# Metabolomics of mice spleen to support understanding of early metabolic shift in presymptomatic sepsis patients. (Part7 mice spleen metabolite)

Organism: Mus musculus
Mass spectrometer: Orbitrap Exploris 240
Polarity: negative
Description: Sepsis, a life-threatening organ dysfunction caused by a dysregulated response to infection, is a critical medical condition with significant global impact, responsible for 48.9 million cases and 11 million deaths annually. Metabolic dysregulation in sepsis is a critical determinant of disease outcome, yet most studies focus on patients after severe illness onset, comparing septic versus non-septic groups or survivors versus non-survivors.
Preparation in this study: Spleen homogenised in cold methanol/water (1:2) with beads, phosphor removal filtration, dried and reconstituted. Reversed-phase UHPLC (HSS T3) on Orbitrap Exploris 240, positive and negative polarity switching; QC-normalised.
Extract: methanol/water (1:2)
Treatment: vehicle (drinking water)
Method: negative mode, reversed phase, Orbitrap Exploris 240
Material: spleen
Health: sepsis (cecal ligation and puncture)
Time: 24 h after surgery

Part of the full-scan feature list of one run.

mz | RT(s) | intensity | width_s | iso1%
100.934 | 152 | 2.1e5 | 5 | -
123.878 | 152 | 9.7e4 | 20 | -
161.850 | 153 | 2.4e5 | 35 | -
228.846 | 153 | 7.4e4 | 35 | -
129.936 | 154 | 3.3e5 | 6 | -
163.847 | 154 | 2.5e5 | 50 | -
173.926 | 154 | 1.4e5 | 9 | -
119.908 | 154 | 8.9e4 | 4 | -
148.879 | 154 | 8.8e4 | 70 | -
85.947 | 154 | 8.7e4 | 6 | -
165.844 | 154 | 8.3e4 | 8 | -
210.879 | 154 | 7.1e4 | 9 | -
177.845 | 154 | 5.5e4 | 6 | -
102.934 | 154 | 7.4e4 | 21 | -
256.963 | 157 | 7.0e4 | 4 | -
210.958 | 157 | 6.6e4 | 4 | -
288.877 | 158 | 4.5e5 | 4 | -
272.958 | 158 | 4.4e5 | 5 | 7
290.874 | 158 | 4.0e5 | 4 | 6
218.939 | 158 | 2.4e5 | 5 | 5
228.968 | 158 | 2.3e5 | 5 | 7
298.906 | 158 | 2.3e5 | 4 | 10
345.966 | 158 | 2.0e5 | 4 | -
309.989 | 158 | 1.5e5 | 4 | -
221.842 | 158 | 1.4e5 | 87 | -
217.931 | 158 | 1.3e5 | 4 | -
262.015 | 158 | 1.2e5 | 5 | -
227.960 | 158 | 1.1e5 | 5 | -
256.894 | 158 | 9.9e4 | 5 | -
290.010 | 158 | 9.6e4 | 4 | -
257.819 | 158 | 8.9e4 | 58 | -
208.910 | 158 | 8.8e4 | 4 | -
312.911 | 158 | 8.3e4 | 4 | -
244.963 | 158 | 7.9e4 | 6 | -
244.004 | 158 | 6.7e4 | 4 | -
348.888 | 158 | 6.6e4 | 4 | -
250.905 | 158 | 6.4e4 | 4 | -
275.907 | 158 | 6.3e4 | 5 | -
347.963 | 158 | 6.1e4 | 3 | -
385.891 | 158 | 5.8e4 | 4 | -
